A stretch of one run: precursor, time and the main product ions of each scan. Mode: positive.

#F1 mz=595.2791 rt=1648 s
strong (>30%): 239.1915 578.2013
medium (5-30%): 184.0365 322.0217
weak (<5%): 357.0294 539.3069 576.8669 578.8365

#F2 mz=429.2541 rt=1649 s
strong (>30%): 373.1828
medium (5-30%): 340.9834 411.2912
weak (<5%): 309.2424 317.0648 318.9091

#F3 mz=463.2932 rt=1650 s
strong (>30%): 363.2076 427.3061
medium (5-30%): 196.9901 407.2477 427.9370 433.2987 445.3336
weak (<5%): 184.0125 435.3855

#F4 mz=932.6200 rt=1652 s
strong (>30%): 785.5071 841.6007 897.5623 914.6709
medium (5-30%): 259.1694 286.9977 564.4358 635.3712 637.4290 747.5106 803.5002 859.5483 876.6371 903.6680 915.5946 932.6151
weak (<5%): 260.1339 525.4099 567.6656 597.3214 627.6773 628.6497 639.5695 672.5150 675.3135 846.5107 848.5944 886.6176

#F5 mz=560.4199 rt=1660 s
strong (>30%): 504.3786 542.4371 543.3273 560.4117
medium (5-30%): 251.1379 417.3286 458.3981 473.2401 500.4402 501.3989 503.3783 514.3720 522.3679 524.5386 525.4498 530.4845 532.4780 541.7441
weak (<5%): 218.0863 239.1364 279.3098 291.2341 309.2403 419.4073 455.2913 486.4407 516.3592 518.3377

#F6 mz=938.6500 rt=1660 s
strong (>30%): 661.5199 678.6036 696.3928 751.4121 752.4795 753.4990
medium (5-30%): 283.0894 531.4169 631.4270 639.6959 656.6104 676.6338 677.5981 679.3843 695.4012 697.4161 734.3966 735.6074 790.5468 791.6875 808.5853 809.6047 846.6206 847.6728 865.4413 903.1435 903.7851 920.6013

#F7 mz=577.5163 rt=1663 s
strong (>30%): 265.1955 577.5093
medium (5-30%): 237.1498 239.1577 247.1670 321.2384 341.2776 503.5021 521.3282
weak (<5%): 121.0477 123.0339 135.0460 137.0847 149.0440 151.0835 163.0757 165.0830 177.1012 179.1204 219.1617 221.1508 266.1101 267.2137 293.2069 303.2413 313.2742 559.4091

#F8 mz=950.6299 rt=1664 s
strong (>30%): 653.2677 709.2778 765.3383
medium (5-30%): 597.2545 691.3599 747.4225 803.5305 821.3651 859.5276
weak (<5%): 527.3561 543.2806 766.0284 932.7327

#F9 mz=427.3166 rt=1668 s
strong (>30%): 327.1988
medium (5-30%): 328.1365 345.2268 371.2366 397.2738 409.2904
weak (<5%): 410.3399

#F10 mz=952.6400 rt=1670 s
strong (>30%): 710.4370 711.3748 766.4954 767.4311
medium (5-30%): 653.3201 654.3109 655.2910 692.4344 693.4013 709.5033 748.4276 749.4647 765.5167 805.5150 822.7855 823.5089 861.5645
weak (<5%): 545.3340 597.2769 598.4026 599.2344 691.4323 804.4435 821.8917 879.3998 934.7070

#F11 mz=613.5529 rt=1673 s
strong (>30%): 203.1265 269.1645 327.2506
medium (5-30%): 131.0135 155.0753 157.0389 169.0608 170.9975 185.1297 187.0735 197.1392 199.1053 201.0972 213.1527 241.1403 253.2142 271.2083 287.1858 291.2745 309.2055 343.2952 381.2992 557.3259 595.4528 596.6253
weak (<5%): 159.0384 325.2711 423.4383

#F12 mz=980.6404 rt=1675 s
strong (>30%): 785.4824 803.4136 841.5363 859.5706 897.6296
medium (5-30%): 259.1533 637.5120 639.5804 729.4767 747.4204 875.5922 915.6760 931.6234 962.5943
weak (<5%): 541.2917 581.2319 583.4993 691.4216 720.5960 757.2049 842.6478 858.8931 932.7263 945.2606 963.6332

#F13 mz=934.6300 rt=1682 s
strong (>30%): 693.3133 749.4116
medium (5-30%): 527.3156 675.4587 731.4429 748.3940 787.5242 805.5043 843.5447 861.5021 899.6984
weak (<5%): 583.4261 637.3331 639.4996 674.6132 750.2600 804.8697

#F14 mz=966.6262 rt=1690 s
strong (>30%): 669.2479 725.3479 781.3456
medium (5-30%): 613.2352 707.4158 724.2880 763.4561 948.6548
weak (<5%): 651.3726 782.1866 819.5652 837.5280 930.7617

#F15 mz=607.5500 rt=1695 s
strong (>30%): 265.2155 266.2244 267.2287 268.2328 589.4693
medium (5-30%): 135.0560 136.0777 137.0282 149.0585 151.0779 165.1085 184.0180 247.1977 248.1992 249.2174 250.2257 269.2210 293.2853 294.2643 321.2429 322.2323 323.2543 532.5497 533.5377 550.6634 551.3568
weak (<5%): 166.1437 324.2938

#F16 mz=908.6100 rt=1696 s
strong (>30%): 648.5994 879.6819 890.7158
medium (5-30%): 282.9496 284.1467 286.8283 605.3480 607.6576 626.5575 647.7715 649.6941 650.5596 653.6741 672.5358 683.4100 712.6883 774.5834 816.6980 834.6625 848.3867 849.4745 852.5294 862.5927 865.7093 872.5852 891.6953 899.8696 900.6219

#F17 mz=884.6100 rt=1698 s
strong (>30%): 866.6572
medium (5-30%): 184.0038 282.9766 508.4402 510.4770 605.5507 624.5256 625.5701 628.5845 629.6550 699.5339 786.6950 824.6741 828.7657 848.5807 849.6885 855.6385 856.6826 865.9855 867.6913
weak (<5%): 368.2774 546.3455 603.5219 606.6415 659.5496 671.5981 743.6689 825.6453

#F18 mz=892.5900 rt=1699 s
strong (>30%): 501.1813 557.2370 707.3253 745.4668 763.3867 819.4722
medium (5-30%): 483.1870 539.2721 633.2327 651.2879 689.3912 801.5300 857.6107 874.6082 875.5694
weak (<5%): 323.1683 595.2556 863.6729

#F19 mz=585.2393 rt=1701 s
strong (>30%): 211.1487 568.1389
medium (5-30%): 339.9785
weak (<5%): 566.8691 568.7687

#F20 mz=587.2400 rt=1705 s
strong (>30%): 570.2204
medium (5-30%): 211.1344 212.1814 341.9785 569.5626
weak (<5%): 213.1668 339.9673 341.0492 531.3942 568.5534

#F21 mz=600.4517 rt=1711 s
strong (>30%): 313.2293 314.2495 544.3516
medium (5-30%): 263.1334 269.1407 270.2204 488.3320 543.3660 582.4227 583.3936
weak (<5%): 203.1976 204.1717 251.1978 311.2990 312.3847 316.3322 325.2471 343.3131 344.2843 368.3278 387.2458 499.4001 526.4788 554.5520 565.4919 581.7606 591.3657

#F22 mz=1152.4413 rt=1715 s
strong (>30%): 286.2917 606.5388 607.4064 653.6216 1107.0427 1116.9371 1134.7365
medium (5-30%): 269.2189 328.3237 605.5844 627.5815 642.4302 654.7203 720.0496 760.6058 799.0460 809.3299 857.3989 858.0546 864.5946 886.6100 891.8408 967.5441 984.5586 1022.6082 1105.7062 1110.1329 1135.6234

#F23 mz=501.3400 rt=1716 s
strong (>30%): 444.3163 445.2637
medium (5-30%): 443.3309
weak (<5%): 445.9141

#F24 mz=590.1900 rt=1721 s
strong (>30%): 572.4410 573.3665
medium (5-30%): 265.2634 307.3533 313.2151 449.3644 520.3648 530.3948 531.5496 533.3179 534.3734 571.4880
weak (<5%): 177.0381 212.1470 233.2290 251.2482 266.2722 289.2545 291.2666 298.3006 303.1835 442.3065 515.4598 529.4061 545.6312 553.5721 554.4804 555.4471

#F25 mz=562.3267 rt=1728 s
strong (>30%): 252.0895 328.1083 506.2908 516.3260 544.3839
medium (5-30%): 178.0818 191.1649 199.0091 206.1873 208.0683 219.1169 224.0991 234.1668 255.0473 270.2462 273.1031 310.1995 311.1049 329.2715 422.3578 488.2869 503.3827 545.4454
weak (<5%): 163.0739 177.0942 220.2001 316.3070 527.3278

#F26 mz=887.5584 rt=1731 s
strong (>30%): 282.9789 605.5742 627.5400
medium (5-30%): 645.5775 869.6225
weak (<5%): 264.9909 341.3013 343.3064 510.4988 511.4913 603.3271

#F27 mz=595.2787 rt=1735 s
strong (>30%): 321.9756 578.1912
medium (5-30%): 239.1657
weak (<5%): 539.2939 576.5153

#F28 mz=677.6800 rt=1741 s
strong (>30%): 338.3436 339.3546 340.2871
medium (5-30%): 184.0399 184.9866 321.2783 621.4822
weak (<5%): 303.3146 322.3122 552.3131 566.2549 580.2109 603.4709 622.4166 659.5311 660.4865

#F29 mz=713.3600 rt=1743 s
strong (>30%): 696.3678
medium (5-30%): 578.4824 579.4875 657.3889 695.7254
weak (<5%): 337.2816 577.7182 650.3660 678.3601

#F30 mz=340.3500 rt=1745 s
strong (>30%): 304.2997 322.3040
medium (5-30%): 305.3062 323.2985
weak (<5%): 164.1635 199.1485 213.1736 227.1840 241.2147 255.2206 269.2481 283.2611 303.3204 321.3425

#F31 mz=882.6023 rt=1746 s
strong (>30%): 622.6138 864.5729
medium (5-30%): 184.0877 270.2358 282.9545 464.3091 544.4492 549.4572 572.4903 607.7344 621.7071 623.7460 627.7524 659.0522 683.6329 697.6179 737.5439 741.6420 742.6304 765.4988 795.7438 826.8071 847.4977 865.4413 874.0153
weak (<5%): 617.5363 638.2037 866.6551

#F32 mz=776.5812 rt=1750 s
strong (>30%): 184.0038 591.5318 758.5821
medium (5-30%): 577.5361
weak (<5%): 592.1376

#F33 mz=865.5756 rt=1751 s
strong (>30%): 680.6026 847.5801
medium (5-30%): 605.5781 654.5920 679.6086 767.6791 819.4564 829.6151 848.5411
weak (<5%): 184.0745 272.3159 341.3306 473.4088 491.5131 505.3632 509.3021 511.4756 581.2793 583.4153 606.6492 625.6265 787.5518 805.6129 821.6747 830.5622

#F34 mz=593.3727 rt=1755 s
strong (>30%): 537.3331 547.4481 575.4456
medium (5-30%): 184.0754 253.2421 265.1937 266.2639 298.2900 314.3076 387.2914 459.2253 481.3642 519.2479 536.4542 557.4558 576.4177 585.0945
weak (<5%): 235.1879 251.2820 254.1731 267.2859 270.3054 305.2062 333.2747 523.3138 538.2480 546.3959 574.5204

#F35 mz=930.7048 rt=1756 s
strong (>30%): 670.6021 912.6500
medium (5-30%): 287.0299 299.1200 485.1623 549.4329 609.3514 610.2944 631.7374 632.4938 637.4551 638.5078 639.3513 659.4247 675.3632 693.6192 721.7505 730.5853 794.5545 817.6752 843.7149 854.8992 874.5358 884.6022 886.7381 894.8136 895.8547 913.9556

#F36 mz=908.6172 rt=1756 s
strong (>30%): 648.5346 890.5900
medium (5-30%): 227.2245 255.2527 283.0871 626.5963 647.5505 650.6696 723.5021 761.6362 793.5291 817.5876 873.4160 878.1236 891.6282
weak (<5%): 327.1805 580.0071 628.5388 650.0465 665.8222 705.4431 770.4061 772.5936 849.4813 862.6609 864.6939 876.6653 879.7685

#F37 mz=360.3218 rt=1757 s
strong (>30%): 304.1219 342.2999 343.1849
medium (5-30%): 164.1703 177.1473 268.2926 276.1786 303.1994 305.0622 315.8909 318.2122 324.2028 332.1991
weak (<5%): 226.1241 239.0196 261.2246 262.2887 263.2249 287.1982 289.2252 301.2457 307.1746 312.3245 314.3020 317.3317 325.2984 345.1878 346.0536

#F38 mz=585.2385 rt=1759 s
strong (>30%): 568.1450
medium (5-30%): 211.1551 339.9543

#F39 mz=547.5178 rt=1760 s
strong (>30%): 210.1504 227.1397 530.5155
weak (<5%): 209.1933 505.3173 512.4853 529.5577

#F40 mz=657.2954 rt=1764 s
strong (>30%): 622.3026 640.2273
medium (5-30%): 621.6992
weak (<5%): 341.3087 369.3555 370.3304 371.2972 372.3067 373.2659 622.9028 638.6935

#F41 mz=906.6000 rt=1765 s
strong (>30%): 646.5692 888.6909 906.6002
medium (5-30%): 184.0001 283.1552 300.9354 314.2699 465.4000 520.3499 624.4673 626.4203 651.6866 683.4007 693.6038 707.5036 710.5833 721.5496 731.5526 744.5408 847.6519 850.5778 860.4888 862.3061 870.6306 871.5467 879.1555 889.7224 897.8473

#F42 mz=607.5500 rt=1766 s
strong (>30%): 265.2032 266.2037 607.5418
medium (5-30%): 247.1807 248.1939 249.2159 267.2107 268.1919 321.2275 322.2361 532.5472 533.5816 551.3431 589.4556
weak (<5%): 135.0339 136.0397 137.0543 149.0457 151.0526 152.0719 163.0697 165.0978 166.1432 250.2556 269.2086 323.2397 342.3128 550.5091

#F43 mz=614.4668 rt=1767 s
strong (>30%): 327.2510 558.4505 596.5219 597.4368
medium (5-30%): 203.1441 269.1815 270.2035 275.1127 287.1903 298.3070 328.2406 341.2570 358.1823 381.3356 481.3716 502.3429 513.4086 527.4821 551.4514 556.4167 557.4742 568.3486 572.4877 578.4211 579.4755 584.4191 595.8002 606.0870

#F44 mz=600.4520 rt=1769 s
strong (>30%): 313.2368 314.2602
medium (5-30%): 269.3004 270.2704 513.4540 544.4031 582.4494 583.4066
weak (<5%): 203.1815 239.2385 283.2927 287.2798 325.2749 327.1172 362.4171 364.3150 367.4392 387.3191 453.3758 493.5371 495.3184 554.5391 558.5135 568.5199 572.4138 581.5806 591.0782

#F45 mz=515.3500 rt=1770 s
strong (>30%): 458.3273 459.2709
medium (5-30%): 457.3856
weak (<5%): 459.9392

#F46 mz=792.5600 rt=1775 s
strong (>30%): 607.5637
medium (5-30%): 605.6101 606.6244 774.5997
weak (<5%): 184.0067 608.2887

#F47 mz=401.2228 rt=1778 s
strong (>30%): 345.1356
medium (5-30%): 298.2815 383.3146
weak (<5%): 129.0630 299.2796 345.7515

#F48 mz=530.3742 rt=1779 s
strong (>30%): 206.0846 473.2618 474.2705
medium (5-30%): 191.0754 210.0920 269.0689 324.1188 325.1510 389.2204 460.3413 512.4259 513.3890
weak (<5%): 417.2078 418.2451 475.2126 495.5199 511.4315

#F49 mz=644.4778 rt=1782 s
strong (>30%): 132.0404 626.3563 627.5179
medium (5-30%): 145.0891 184.0992 191.1479 267.2959 285.3185 303.3405 341.2794 342.3047 355.2493 356.2815 359.2433 360.3498 569.4316 585.5385 588.5654 589.3667 608.3750 609.4023
weak (<5%): 187.1613 315.0390 361.3350 557.4059 583.8681 587.4954 636.0138

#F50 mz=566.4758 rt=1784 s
strong (>30%): 548.4658
medium (5-30%): 298.2591 549.4725
weak (<5%): 295.1547 316.2741 356.2078

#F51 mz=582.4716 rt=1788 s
strong (>30%): 298.3122 316.3247 372.3233 373.3158 564.4849
medium (5-30%): 456.3338 526.3029 565.5555
weak (<5%): 299.3167 311.2411 317.3686 342.2697 354.2908 508.3683 527.3364

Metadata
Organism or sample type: Homo sapiens
MS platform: LTQ Orbitrap Velos
Preparation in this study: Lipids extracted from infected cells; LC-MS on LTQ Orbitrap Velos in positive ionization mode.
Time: 60 h post-infection
Dose: MOI 5
Material: cells
Strain: 2B4
Treatment: mock infection
Method: lipidomics, positive ionization, LTQ Orbitrap Velos
Title: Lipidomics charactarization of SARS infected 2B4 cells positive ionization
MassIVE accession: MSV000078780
